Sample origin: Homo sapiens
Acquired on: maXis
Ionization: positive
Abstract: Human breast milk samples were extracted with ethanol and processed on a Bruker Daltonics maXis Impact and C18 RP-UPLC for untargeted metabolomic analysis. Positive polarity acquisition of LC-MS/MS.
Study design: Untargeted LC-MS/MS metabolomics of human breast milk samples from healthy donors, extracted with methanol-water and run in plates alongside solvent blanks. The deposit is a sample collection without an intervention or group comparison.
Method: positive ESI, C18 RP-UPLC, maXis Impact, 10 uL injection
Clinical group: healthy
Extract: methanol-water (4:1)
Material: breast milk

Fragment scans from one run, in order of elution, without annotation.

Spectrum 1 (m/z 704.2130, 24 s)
m/z 145.049: 3
m/z 163.060: 11
m/z 325.114: 4
m/z 353.092: 4
m/z 362.097: 23
m/z 365.105: 100
m/z 366.109: 6

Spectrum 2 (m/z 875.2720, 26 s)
m/z 353.092: 4
m/z 362.097: 100
m/z 363.098: 9
m/z 364.096: 2
m/z 533.153: 11
m/z 533.657: 6

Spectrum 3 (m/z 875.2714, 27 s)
m/z 353.091: 5
m/z 362.097: 100
m/z 363.101: 7
m/z 533.153: 13
m/z 533.656: 5

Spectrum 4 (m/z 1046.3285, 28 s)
m/z 163.060: 6
m/z 325.113: 7
m/z 343.123: 4
m/z 362.097: 100
m/z 363.098: 6
m/z 365.104: 19
m/z 533.153: 46
m/z 533.657: 16
m/z 534.152: 5

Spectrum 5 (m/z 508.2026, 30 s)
m/z 103.054: 5
m/z 120.081: 100
m/z 121.085: 12
m/z 131.049: 3
m/z 145.051: 4
m/z 149.062: 8
m/z 166.086: 68
m/z 365.104: 6

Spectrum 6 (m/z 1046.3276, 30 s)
m/z 163.060: 6
m/z 325.113: 7
m/z 343.125: 3
m/z 353.096: 3
m/z 362.097: 100
m/z 363.098: 11
m/z 365.107: 20
m/z 533.155: 44
m/z 533.655: 16
m/z 534.164: 3

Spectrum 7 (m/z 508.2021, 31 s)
m/z 103.055: 4
m/z 120.081: 100
m/z 121.085: 6
m/z 131.048: 5
m/z 149.062: 4
m/z 166.087: 70
m/z 167.092: 4
m/z 168.089: 3
m/z 365.102: 11
m/z 365.152: 2

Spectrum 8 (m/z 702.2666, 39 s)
m/z 145.050: 11
m/z 163.062: 37
m/z 272.065: 12
m/z 325.116: 13
m/z 343.120: 5
m/z 353.091: 30
m/z 357.212: 5
m/z 362.096: 100
m/z 363.101: 11
m/z 365.106: 24

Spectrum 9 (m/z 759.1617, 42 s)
m/z 261.029: 22
m/z 279.040: 61
m/z 321.050: 62
m/z 417.048: 54
m/z 435.057: 57
m/z 437.057: 16
m/z 483.100: 100
m/z 484.106: 22
m/z 543.138: 16
m/z 603.141: 50

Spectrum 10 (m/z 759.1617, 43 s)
m/z 261.030: 25
m/z 279.039: 41
m/z 321.049: 47
m/z 365.104: 12
m/z 417.044: 27
m/z 435.060: 36
m/z 436.075: 12
m/z 437.060: 23
m/z 483.102: 100
m/z 603.141: 15

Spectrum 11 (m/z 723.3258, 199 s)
m/z 102.056: 29
m/z 136.077: 50
m/z 157.105: 40
m/z 183.149: 100
m/z 254.165: 29
m/z 431.295: 29
m/z 575.926: 34
m/z 576.261: 42
m/z 591.266: 32
m/z 715.730: 32

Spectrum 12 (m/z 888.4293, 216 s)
m/z 120.081: 11
m/z 183.148: 39
m/z 191.118: 14
m/z 211.144: 28
m/z 212.149: 7
m/z 219.113: 17
m/z 286.177: 100
m/z 287.182: 20
m/z 851.205: 6
m/z 854.157: 5

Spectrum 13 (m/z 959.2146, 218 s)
m/z 143.116: 5
m/z 183.150: 27
m/z 184.153: 4
m/z 211.144: 25
m/z 212.144: 5
m/z 286.176: 100
m/z 287.179: 18
m/z 385.244: 8
m/z 858.404: 5
m/z 858.663: 4

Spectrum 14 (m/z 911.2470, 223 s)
m/z 86.099: 14
m/z 120.082: 14
m/z 129.099: 11
m/z 183.150: 25
m/z 189.124: 13
m/z 211.142: 31
m/z 233.164: 21
m/z 261.166: 17
m/z 286.175: 100
m/z 873.626: 11

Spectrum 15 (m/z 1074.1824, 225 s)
m/z 183.151: 20
m/z 189.120: 10
m/z 211.147: 15
m/z 212.147: 5
m/z 244.093: 10
m/z 286.176: 100
m/z 287.176: 17
m/z 385.241: 12
m/z 845.365: 7
m/z 904.390: 6

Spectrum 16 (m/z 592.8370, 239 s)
m/z 120.080: 28
m/z 129.104: 41
m/z 217.134: 55
m/z 226.120: 100
m/z 244.166: 70
m/z 339.203: 27
m/z 341.146: 28
m/z 444.238: 47
m/z 484.797: 23
m/z 582.362: 41

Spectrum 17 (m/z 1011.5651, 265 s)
m/z 169.099: 25
m/z 211.143: 38
m/z 226.119: 100
m/z 268.165: 63
m/z 367.237: 39
m/z 410.241: 37
m/z 453.249: 48
m/z 566.328: 42
m/z 770.416: 43
m/z 883.502: 34

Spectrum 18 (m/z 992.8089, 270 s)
m/z 136.075: 62
m/z 169.133: 100
m/z 197.129: 84
m/z 252.109: 58
m/z 280.166: 73
m/z 282.182: 51
m/z 426.235: 68
m/z 572.828: 51
m/z 608.379: 51
m/z 862.478: 65

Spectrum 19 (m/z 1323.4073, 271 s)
m/z 169.134: 21
m/z 197.130: 30
m/z 325.189: 16
m/z 396.223: 24
m/z 424.259: 17
m/z 495.288: 27
m/z 509.311: 17
m/z 608.377: 19
m/z 721.459: 14
m/z 1323.412: 100

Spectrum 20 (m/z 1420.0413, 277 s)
m/z 183.149: 73
m/z 185.165: 51
m/z 211.144: 55
m/z 213.157: 66
m/z 226.122: 40
m/z 310.211: 100
m/z 423.295: 39
m/z 453.247: 49
m/z 1415.050: 41
m/z 1420.045: 36

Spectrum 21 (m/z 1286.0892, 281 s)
m/z 211.143: 37
m/z 226.119: 100
m/z 340.167: 45
m/z 367.239: 41
m/z 465.209: 34
m/z 473.235: 43
m/z 480.319: 39
m/z 578.303: 33
m/z 1136.105: 68
m/z 1136.615: 50

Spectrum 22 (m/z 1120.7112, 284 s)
m/z 183.148: 47
m/z 211.145: 32
m/z 226.119: 100
m/z 245.128: 40
m/z 268.163: 33
m/z 318.145: 32
m/z 340.162: 36
m/z 410.239: 33
m/z 453.249: 35
m/z 1038.051: 28

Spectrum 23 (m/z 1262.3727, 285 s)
m/z 169.097: 51
m/z 211.144: 74
m/z 226.119: 81
m/z 268.164: 72
m/z 410.242: 82
m/z 473.241: 53
m/z 566.329: 60
m/z 1071.555: 58
m/z 1072.057: 100
m/z 1072.561: 70

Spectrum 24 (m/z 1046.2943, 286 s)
m/z 136.077: 71
m/z 159.092: 49
m/z 211.144: 26
m/z 217.137: 50
m/z 226.119: 100
m/z 233.127: 33
m/z 245.130: 36
m/z 316.136: 31
m/z 332.158: 32
m/z 373.194: 29

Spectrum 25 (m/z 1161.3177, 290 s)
m/z 183.149: 42
m/z 211.146: 48
m/z 226.118: 100
m/z 315.200: 30
m/z 340.157: 28
m/z 410.240: 33
m/z 453.243: 28
m/z 473.237: 26
m/z 566.330: 27
m/z 620.324: 29

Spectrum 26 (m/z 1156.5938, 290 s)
m/z 183.149: 36
m/z 211.145: 40
m/z 226.117: 100
m/z 244.167: 46
m/z 245.130: 37
m/z 340.164: 29
m/z 410.240: 43
m/z 473.243: 30
m/z 578.299: 30
m/z 584.319: 23

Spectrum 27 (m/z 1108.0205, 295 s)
m/z 183.149: 36
m/z 198.124: 23
m/z 211.144: 23
m/z 226.119: 73
m/z 323.181: 14
m/z 345.176: 100
m/z 436.252: 29
m/z 437.255: 19
m/z 640.370: 17
m/z 780.431: 17

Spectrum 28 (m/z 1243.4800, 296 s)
m/z 169.096: 32
m/z 211.145: 34
m/z 226.118: 100
m/z 367.234: 32
m/z 410.237: 50
m/z 437.221: 32
m/z 453.243: 40
m/z 465.213: 34
m/z 584.304: 36
m/z 889.552: 32

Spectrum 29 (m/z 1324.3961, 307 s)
m/z 183.147: 26
m/z 211.145: 41
m/z 226.118: 100
m/z 268.164: 29
m/z 367.237: 35
m/z 410.235: 32
m/z 436.255: 51
m/z 473.239: 28
m/z 480.316: 27
m/z 566.329: 25

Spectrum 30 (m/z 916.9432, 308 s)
m/z 183.149: 61
m/z 198.123: 25
m/z 211.143: 51
m/z 226.119: 100
m/z 323.172: 32
m/z 354.177: 28
m/z 436.257: 25
m/z 624.373: 35
m/z 640.375: 33
m/z 640.879: 21
